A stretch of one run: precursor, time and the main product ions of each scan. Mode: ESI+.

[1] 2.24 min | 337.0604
[203.1006, 100]
[247.1036, 85]
[204.0013, 69]
[217.0667, 62]
[279.1143, 59]
[175.0660, 23]
[233.0696, 21]
[291.0989, 12]
[293.1490, 12]
[221.0941, 12]
[132.0344, 8]
[138.0725, 7]
[275.1409, 7]
[146.0287, 4]

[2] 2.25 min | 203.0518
[185.1153, 100]
[172.1171, 51]
[143.0173, 50]
[116.0767, 42]
[133.1535, 34]
[158.1482, 30]
[126.1199, 21]
[115.1438, 18]
[186.1031, 15]
[175.2133, 8]
[131.9887, 4]

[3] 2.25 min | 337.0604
[203.0708, 100]
[247.0942, 89]
[204.0294, 72]
[217.0778, 67]
[279.1248, 62]
[175.0663, 24]
[233.0833, 20]
[221.0723, 12]
[293.1487, 11]
[291.1239, 10]
[132.0549, 8]
[138.1078, 7]
[275.1344, 7]
[178.0330, 4]
[160.0918, 4]

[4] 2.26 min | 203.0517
[185.1158, 100]
[172.1358, 50]
[158.0497, 43]
[143.1309, 40]
[116.1449, 31]
[115.1511, 17]
[186.1517, 15]
[175.1888, 15]
[126.1574, 12]
[159.1679, 11]
[160.1317, 7]
[161.1113, 7]
[150.0435, 7]
[188.0469, 4]

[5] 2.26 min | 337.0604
[203.0646, 100]
[247.0789, 86]
[204.0021, 70]
[217.0638, 66]
[279.1152, 55]
[175.0642, 23]
[233.0818, 19]
[221.0893, 12]
[293.1082, 10]
[291.0957, 9]
[138.0945, 8]
[132.0000, 8]
[275.0996, 7]
[146.0382, 4]

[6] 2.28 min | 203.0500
[100.0817, 100]
[185.1553, 86]
[158.0469, 65]
[172.1254, 63]
[116.0979, 48]
[143.0857, 46]
[126.1539, 23]
[115.1537, 13]
[175.0943, 12]
[121.0959, 11]
[70.0658, 9]
[159.9961, 6]
[156.9919, 4]

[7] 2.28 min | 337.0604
[203.1123, 100]
[247.1290, 89]
[204.0368, 72]
[217.0893, 64]
[279.1287, 60]
[175.0714, 23]
[233.1123, 18]
[221.0915, 11]
[293.1412, 10]
[291.1120, 9]
[132.0352, 8]
[138.1124, 7]
[275.1315, 7]
[146.0484, 5]

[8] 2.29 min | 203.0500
[185.0694, 100]
[172.1391, 91]
[143.0802, 55]
[158.1571, 47]
[125.1285, 33]
[186.1140, 28]
[133.1508, 28]
[160.0725, 17]
[159.1409, 12]
[175.0778, 9]
[167.1856, 8]
[157.1536, 7]
[70.0930, 6]

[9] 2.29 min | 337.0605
[203.1098, 100]
[247.1461, 91]
[204.0480, 72]
[217.0951, 70]
[279.1604, 67]
[175.0782, 25]
[233.1191, 22]
[293.1545, 13]
[221.0785, 11]
[291.1321, 10]
[132.0703, 7]
[138.1115, 7]
[275.2223, 7]
[146.0661, 5]

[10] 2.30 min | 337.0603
[203.1227, 100]
[247.1461, 88]
[204.0285, 70]
[217.1122, 62]
[279.1299, 59]
[175.1046, 24]
[233.1130, 22]
[293.1730, 12]
[221.1019, 11]
[291.1142, 10]
[138.1345, 8]
[132.0519, 7]
[275.1477, 7]
[146.0756, 4]

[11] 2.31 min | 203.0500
[185.1648, 100]
[100.0921, 99]
[172.0517, 68]
[158.1237, 66]
[143.1274, 50]
[133.1499, 44]
[126.1603, 29]
[175.1945, 20]
[115.1425, 17]
[186.1543, 11]
[147.1910, 10]
[167.1783, 9]
[158.9634, 9]
[111.0459, 8]
[131.1693, 7]
[157.2034, 6]
[113.0717, 6]
[104.9274, 6]

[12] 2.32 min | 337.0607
[203.0836, 100]
[247.0986, 85]
[204.0061, 69]
[217.0635, 67]
[279.1166, 62]
[175.0671, 22]
[233.0631, 18]
[293.1231, 11]
[221.0533, 11]
[291.0942, 9]
[132.0161, 8]
[138.0848, 7]
[275.1203, 6]
[146.1142, 5]

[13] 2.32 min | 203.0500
[100.0756, 100]
[172.1348, 91]
[185.1019, 86]
[116.1462, 69]
[125.1425, 55]
[158.1728, 50]
[143.1030, 36]
[150.1739, 18]
[175.0451, 16]
[115.1502, 14]
[159.1598, 12]
[186.1751, 10]
[139.1384, 6]
[114.1103, 6]
[123.0338, 5]
[141.1483, 5]
[183.0965, 4]

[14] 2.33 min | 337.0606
[203.1029, 100]
[247.1192, 89]
[204.0199, 68]
[217.1045, 65]
[279.1287, 63]
[175.0902, 23]
[233.0917, 20]
[221.0952, 13]
[293.1537, 11]
[291.1529, 11]
[132.0512, 8]
[138.0805, 7]
[275.1154, 7]
[146.0594, 5]
[178.0471, 4]

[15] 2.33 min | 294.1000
[160.0865, 100]
[161.0682, 75]
[132.1076, 18]
[248.1725, 12]
[133.0946, 9]
[247.1595, 6]

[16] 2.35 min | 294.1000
[160.0807, 100]
[161.0982, 65]
[132.1151, 18]
[133.1216, 9]
[248.1588, 9]
[247.1705, 6]

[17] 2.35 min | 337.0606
[203.0658, 100]
[247.0987, 94]
[204.0166, 71]
[217.0817, 67]
[279.1212, 66]
[175.0918, 24]
[233.0710, 21]
[221.0876, 13]
[293.1400, 13]
[291.0635, 10]
[138.1749, 8]
[132.0435, 7]
[275.0694, 7]
[178.0197, 5]
[146.0640, 4]

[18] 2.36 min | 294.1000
[160.0597, 100]
[161.0508, 79]
[132.0845, 19]
[248.1600, 13]
[133.0793, 10]
[247.1074, 5]

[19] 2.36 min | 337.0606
[203.0866, 100]
[247.0994, 94]
[204.0320, 71]
[217.0657, 65]
[279.1311, 60]
[175.0757, 24]
[233.1015, 21]
[221.0799, 12]
[291.0871, 12]
[293.1259, 10]
[132.0518, 8]
[138.0731, 8]
[275.1409, 7]
[178.0291, 5]
[146.0525, 4]

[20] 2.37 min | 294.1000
[160.0642, 100]
[161.0637, 84]
[132.0754, 19]
[248.1176, 11]
[133.0811, 11]
[247.1375, 5]

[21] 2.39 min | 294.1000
[160.0904, 100]
[161.0643, 73]
[132.0878, 18]
[133.0734, 11]
[248.1269, 10]
[247.1773, 6]

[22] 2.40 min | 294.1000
[160.0446, 100]
[161.0609, 67]
[132.0871, 18]
[248.1438, 10]
[133.0948, 9]
[247.1623, 6]

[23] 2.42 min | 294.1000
[160.1257, 100]
[161.0779, 51]
[132.0895, 17]
[247.1621, 7]
[248.1172, 7]
[133.1209, 7]

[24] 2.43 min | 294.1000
[160.1221, 100]
[161.0656, 64]
[132.0934, 17]
[248.1294, 10]
[133.0695, 9]
[247.1593, 6]

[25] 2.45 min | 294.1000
[160.1127, 100]
[161.0876, 67]
[132.1263, 17]
[248.1837, 10]
[133.1105, 9]
[247.1578, 6]

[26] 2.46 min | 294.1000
[160.0688, 100]
[161.0460, 50]
[132.0786, 18]
[247.0870, 7]
[248.1559, 7]
[133.0726, 7]

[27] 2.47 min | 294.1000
[160.0921, 100]
[161.0788, 64]
[132.0964, 18]
[248.1577, 9]
[133.1141, 8]
[247.1477, 7]

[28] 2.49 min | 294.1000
[160.0636, 100]
[161.0589, 78]
[132.0865, 19]
[248.1364, 12]
[133.1014, 10]
[247.1599, 7]

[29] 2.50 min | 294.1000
[160.0969, 100]
[161.0892, 78]
[132.1241, 17]
[133.1119, 11]
[248.1473, 11]
[247.1494, 7]

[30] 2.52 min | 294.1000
[160.0819, 100]
[161.0431, 65]
[132.0912, 17]
[248.1419, 11]
[133.1073, 9]
[247.1093, 6]

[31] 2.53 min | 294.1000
[160.0513, 100]
[161.0491, 67]
[132.0720, 18]
[248.1299, 8]
[133.0775, 8]
[247.1350, 7]

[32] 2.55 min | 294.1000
[160.0719, 100]
[161.0385, 79]
[132.0550, 19]
[248.1311, 11]
[133.0802, 11]
[247.1314, 5]

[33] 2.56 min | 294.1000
[160.0938, 100]
[161.0795, 57]
[132.1469, 18]
[248.1494, 8]
[133.1098, 7]
[247.1417, 7]

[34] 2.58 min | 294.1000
[160.0583, 100]
[161.0808, 61]
[132.1131, 18]
[248.2425, 10]
[133.1074, 8]
[247.1803, 7]

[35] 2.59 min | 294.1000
[160.1012, 100]
[161.0616, 52]
[132.1155, 20]
[247.1546, 8]
[248.1364, 8]
[133.0810, 6]

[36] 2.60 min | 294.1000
[160.0969, 100]
[161.0618, 61]
[132.0898, 17]
[248.2464, 8]
[247.1205, 8]
[133.1253, 8]

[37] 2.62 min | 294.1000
[160.1082, 100]
[161.0571, 74]
[132.1065, 17]
[248.1760, 12]
[133.1032, 9]
[247.1600, 6]

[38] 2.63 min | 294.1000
[160.0708, 100]
[161.0695, 74]
[132.1101, 18]
[248.1426, 11]
[133.0966, 10]
[247.1349, 7]

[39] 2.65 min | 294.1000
[160.0474, 100]
[161.0459, 74]
[132.0670, 18]
[248.1521, 13]
[133.0925, 10]
[247.1301, 6]

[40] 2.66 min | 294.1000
[160.0893, 100]
[161.0895, 83]
[132.1106, 19]
[248.1671, 12]
[133.1190, 11]
[247.1658, 6]

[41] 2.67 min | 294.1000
[160.0669, 100]
[161.0461, 66]
[132.0887, 17]
[248.1280, 10]
[133.0807, 8]
[247.1307, 6]

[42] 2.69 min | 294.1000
[160.0847, 100]
[161.0865, 80]
[132.0956, 19]
[133.0975, 11]
[248.1505, 11]
[247.1617, 5]

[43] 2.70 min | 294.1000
[160.0965, 100]
[161.0568, 70]
[132.0766, 17]
[248.1511, 10]
[133.0729, 8]
[247.1348, 7]

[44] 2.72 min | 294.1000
[160.0633, 100]
[161.0585, 65]
[132.0825, 17]
[248.1245, 9]
[133.0982, 9]
[247.1317, 8]

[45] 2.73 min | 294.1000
[160.0544, 100]
[161.0244, 64]
[132.0589, 17]
[248.1159, 9]
[247.1135, 8]
[133.0569, 8]

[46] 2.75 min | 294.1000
[160.0820, 100]
[161.0516, 52]
[132.0694, 18]
[248.1429, 9]
[247.0877, 7]
[133.1038, 6]

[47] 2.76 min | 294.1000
[160.0341, 100]
[161.0553, 82]
[132.0797, 18]
[248.1591, 12]
[133.0756, 11]
[247.1003, 7]

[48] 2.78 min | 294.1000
[160.0760, 100]
[161.0470, 81]
[132.1032, 19]
[248.1434, 12]
[133.0859, 10]
[247.1217, 6]

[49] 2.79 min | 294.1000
[160.1056, 100]
[161.0778, 47]
[132.1116, 17]
[247.1756, 8]
[248.1449, 7]
[133.0975, 6]

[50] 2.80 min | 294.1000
[160.0901, 100]
[161.0675, 56]
[132.0756, 18]
[248.1384, 10]
[247.1557, 8]
[133.0985, 7]

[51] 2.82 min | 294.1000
[160.0697, 100]
[161.0756, 69]
[132.1052, 20]
[248.1378, 10]
[133.0993, 9]
[247.1415, 6]

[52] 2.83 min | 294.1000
[160.0623, 100]
[161.0442, 79]
[132.0794, 17]
[248.0947, 12]
[133.0841, 10]
[247.1440, 6]

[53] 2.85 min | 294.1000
[160.0926, 100]
[161.0689, 62]
[132.1052, 17]
[248.1478, 9]
[133.0814, 8]
[247.1762, 7]

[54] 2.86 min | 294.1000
[160.0614, 100]
[161.0429, 66]
[132.0573, 18]
[248.1393, 9]
[133.0592, 8]
[247.1428, 6]

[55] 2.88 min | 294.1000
[160.0727, 100]
[161.0809, 60]
[132.0948, 16]
[248.1442, 8]
[133.1162, 7]
[247.1265, 6]

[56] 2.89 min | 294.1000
[160.0950, 100]
[161.0742, 71]
[132.1048, 17]
[248.1657, 11]
[133.0968, 9]
[247.1630, 6]

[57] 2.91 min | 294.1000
[160.0689, 100]
[161.0508, 79]
[132.0886, 20]
[248.1005, 12]
[133.0899, 9]
[247.1232, 6]

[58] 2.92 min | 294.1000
[160.0519, 100]
[161.0398, 73]
[132.1070, 17]
[248.1239, 10]
[133.0674, 10]
[247.1161, 7]

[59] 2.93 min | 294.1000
[160.1069, 100]
[161.0826, 75]
[132.0940, 18]
[133.1217, 11]
[248.1508, 10]
[247.1393, 6]

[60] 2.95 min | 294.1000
[160.0831, 100]
[161.0746, 67]
[132.0900, 17]
[248.1765, 11]
[133.0844, 8]
[247.1888, 7]

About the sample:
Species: Homo sapiens
Acquired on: LTQ Orbitrap Velos (Thermo Scientific)
Material: maternal plasma
Dataset: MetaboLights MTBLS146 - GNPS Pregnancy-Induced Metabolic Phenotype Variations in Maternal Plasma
